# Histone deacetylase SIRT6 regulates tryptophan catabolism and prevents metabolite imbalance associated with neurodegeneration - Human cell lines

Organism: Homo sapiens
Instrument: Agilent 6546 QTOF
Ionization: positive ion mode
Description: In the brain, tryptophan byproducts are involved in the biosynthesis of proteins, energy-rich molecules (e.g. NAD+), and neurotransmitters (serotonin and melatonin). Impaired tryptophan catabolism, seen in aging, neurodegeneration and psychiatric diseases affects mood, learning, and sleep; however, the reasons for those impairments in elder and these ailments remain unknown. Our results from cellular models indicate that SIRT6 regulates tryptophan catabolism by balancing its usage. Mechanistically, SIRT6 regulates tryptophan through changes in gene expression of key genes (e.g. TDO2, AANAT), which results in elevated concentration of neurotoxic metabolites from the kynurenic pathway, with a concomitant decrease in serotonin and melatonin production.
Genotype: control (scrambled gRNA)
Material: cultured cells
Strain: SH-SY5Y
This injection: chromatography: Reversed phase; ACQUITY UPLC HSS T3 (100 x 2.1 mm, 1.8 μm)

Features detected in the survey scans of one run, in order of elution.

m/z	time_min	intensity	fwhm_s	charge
239.138	8.05	2.5e4	8	-
789.011	8.05	2.3e4	11	-
910.010	8.05	2.2e4	14	-
910.241	8.05	2.1e4	13	-
910.319	8.05	2.0e4	13	-
788.944	8.05	2.0e4	11	-
788.810	8.05	1.8e4	15	3
232.037	8.07	1.2e5	5	-
76.039	8.07	1.0e5	6	-
933.296	8.07	8.1e4	19	1
238.045	8.07	7.5e4	5	-
881.223	8.07	7.5e4	19	-
881.168	8.07	7.2e4	16	-
881.279	8.07	7.1e4	19	-
991.689	8.07	6.8e4	19	1
991.751	8.07	4.9e4	20	-
881.000	8.07	3.4e4	18	3
881.502	8.07	3.4e4	18	-
845.297	8.07	3.0e4	14	-
933.471	8.07	2.9e4	19	1
992.999	8.07	2.7e4	19	1
993.124	8.07	2.5e4	16	1
881.557	8.07	2.5e4	18	-
471.280	8.07	2.2e4	6	-
933.531	8.07	2.1e4	19	-
251.136	8.07	1.9e4	9	-
834.896	8.07	1.8e4	16	-
845.010	8.07	1.8e4	13	2
664.473	8.07	1.8e4	11	-
934.824	8.07	1.7e4	13	-
934.705	8.07	1.7e4	18	-
934.764	8.07	1.6e4	15	-
195.098	8.07	1.6e4	23	-
933.178	8.09	1.4e5	19	1
932.824	8.09	1.3e5	19	-
196.094	8.09	1.3e5	5	-
933.237	8.09	1.1e5	19	1
991.626	8.09	9.8e4	19	1
990.936	8.09	8.9e4	19	-
660.130	8.09	8.8e4	6	1
932.765	8.09	8.2e4	19	-
299.100	8.09	7.5e4	4	-
239.088	8.09	7.2e4	10	-
881.112	8.09	6.7e4	16	-
992.561	8.09	5.8e4	19	-
881.056	8.09	5.0e4	18	3
992.498	8.09	5.0e4	19	-
932.706	8.09	4.9e4	20	-
881.446	8.09	4.7e4	18	-
990.874	8.09	4.2e4	21	1
933.413	8.09	3.9e4	19	1
488.114	8.09	3.5e4	6	-
932.645	8.09	2.9e4	18	1
992.937	8.09	2.9e4	20	-
993.062	8.09	2.5e4	19	-
993.187	8.09	2.4e4	11	1
788.877	8.09	2.4e4	11	-
845.082	8.09	2.3e4	14	-
880.944	8.09	2.1e4	18	-
834.844	8.09	1.8e4	16	-
835.002	8.09	1.7e4	16	-
834.790	8.09	1.7e4	16	-
933.354	8.11	6.9e4	16	1
992.749	8.11	5.0e4	20	1
991.812	8.11	3.4e4	18	2
318.181	8.11	2.4e4	11	-
934.528	8.11	2.1e4	15	-
789.078	8.11	1.9e4	13	-
834.948	8.11	1.8e4	16	-
934.587	8.11	1.7e4	18	-
805.880	8.14	6.0e4	33	-
911.861	8.14	1.8e4	26	-
186.112	8.16	1.1e5	5	-
209.078	8.16	1.0e5	5	-
183.099	8.16	3.5e4	5	-
187.096	8.16	2.3e4	5	-
934.115	8.16	2.2e4	18	-
991.934	8.16	1.7e4	15	-
429.233	8.18	5.0e4	5	-
451.216	8.18	3.0e4	6	-
294.113	8.20	1.2e5	6	1
748.389	8.20	3.6e4	25	-
873.868	8.20	2.1e4	29	-
997.659	8.20	1.9e4	23	-
873.659	8.20	1.7e4	18	3
839.035	8.20	1.7e4	25	-
776.846	8.20	1.7e4	25	-
838.114	8.22	4.9e4	29	-
910.732	8.22	4.7e4	30	-
910.906	8.22	4.3e4	26	1
952.220	8.22	3.7e4	26	-
776.143	8.22	3.2e4	30	-
263.085	8.22	2.3e4	5	-
748.175	8.22	2.2e4	19	-
805.610	8.22	2.2e4	33	2
835.406	8.22	2.1e4	5	3
748.496	8.22	2.1e4	24	-
910.555	8.22	2.0e4	28	-
838.794	8.22	1.9e4	20	1
911.079	8.22	1.7e4	29	-
226.105	8.24	1.5e5	10	-
123.044	8.24	6.5e4	5	-
805.841	8.24	5.5e4	26	1
838.074	8.24	5.4e4	29	1
775.995	8.24	5.2e4	24	-
872.827	8.24	5.2e4	33	-
776.033	8.24	5.1e4	29	-
837.914	8.24	5.0e4	30	1
910.862	8.24	4.9e4	24	-
748.281	8.24	3.8e4	26	-
748.425	8.24	3.2e4	26	-
910.993	8.24	3.0e4	24	-
748.210	8.24	2.7e4	26	-
837.834	8.24	2.7e4	31	1
776.218	8.24	2.5e4	26	-
806.033	8.24	2.5e4	28	-
248.086	8.24	2.1e4	8	-
722.653	8.24	1.9e4	21	-
997.612	8.24	1.9e4	31	-
838.754	8.24	1.8e4	21	1
722.445	8.24	1.8e4	24	-
838.034	8.26	6.4e4	26	-
872.952	8.26	6.3e4	21	1
805.803	8.26	6.3e4	21	1
805.764	8.26	5.8e4	24	-
776.070	8.26	5.2e4	23	-
805.918	8.26	5.1e4	28	-
910.819	8.26	5.0e4	26	1
775.921	8.26	4.9e4	25	1
776.106	8.26	4.5e4	23	-
805.957	8.26	4.5e4	25	-
872.744	8.26	4.2e4	29	1
775.884	8.26	3.8e4	24	-
952.083	8.26	3.6e4	29	1
805.995	8.26	3.3e4	26	-
805.648	8.26	3.2e4	28	1
952.309	8.26	2.9e4	23	1
997.422	8.26	2.9e4	25	1
873.119	8.26	2.8e4	29	-
910.603	8.26	2.8e4	34	1
997.468	8.26	2.7e4	25	1
722.514	8.26	2.6e4	20	-
911.037	8.26	2.5e4	24	-
997.321	8.26	2.4e4	29	-
722.583	8.26	2.1e4	26	-
806.072	8.26	2.1e4	26	2
304.211	8.28	7.8e4	9	1
837.994	8.28	6.5e4	26	1
910.775	8.28	6.1e4	20	1
872.869	8.28	6.0e4	24	-
872.910	8.28	5.7e4	28	1
805.725	8.28	5.1e4	26	1
952.129	8.28	4.3e4	25	1
805.687	8.28	4.3e4	23	1
838.155	8.28	4.3e4	25	-
910.689	8.28	4.2e4	30	1
910.644	8.28	4.1e4	28	1
748.318	8.28	4.0e4	25	-
748.246	8.28	3.9e4	18	-
910.949	8.28	3.6e4	28	-
952.037	8.28	3.2e4	25	1
838.234	8.28	3.1e4	25	-
873.077	8.28	3.0e4	31	-
997.371	8.28	2.9e4	24	-
775.847	8.28	2.7e4	25	3
722.548	8.28	2.4e4	21	-
952.357	8.28	2.3e4	24	1
911.731	8.28	2.1e4	24	1
872.660	8.28	2.0e4	31	3
722.618	8.28	1.9e4	28	-
172.133	8.28	1.8e4	6	-
873.160	8.28	1.8e4	28	-
775.810	8.28	1.8e4	21	-
776.773	8.28	1.7e4	25	-
748.532	8.28	1.7e4	26	-
951.899	8.28	1.7e4	19	-
186.112	8.30	1.1e5	6	-
837.954	8.30	7.0e4	23	-
872.785	8.30	4.5e4	30	1
952.174	8.30	4.2e4	28	-
748.353	8.30	3.5e4	28	-
952.265	8.30	3.5e4	25	1
838.195	8.30	3.2e4	25	-
872.702	8.30	3.2e4	26	3
951.992	8.30	2.9e4	26	-
951.946	8.30	2.5e4	24	2
837.794	8.30	2.4e4	25	-
722.479	8.30	2.1e4	21	-
873.826	8.30	2.0e4	31	-
838.274	8.30	2.0e4	28	-
910.561	8.30	1.9e4	11	-
775.959	8.32	4.8e4	25	-
837.874	8.32	4.6e4	28	1
197.078	8.32	4.1e4	5	-
307.114	8.32	3.0e4	6	-
748.461	8.32	2.4e4	26	-
997.277	8.32	2.2e4	23	-
776.255	8.32	2.0e4	21	-
997.517	8.32	1.7e4	19	-
838.315	8.32	1.7e4	18	-
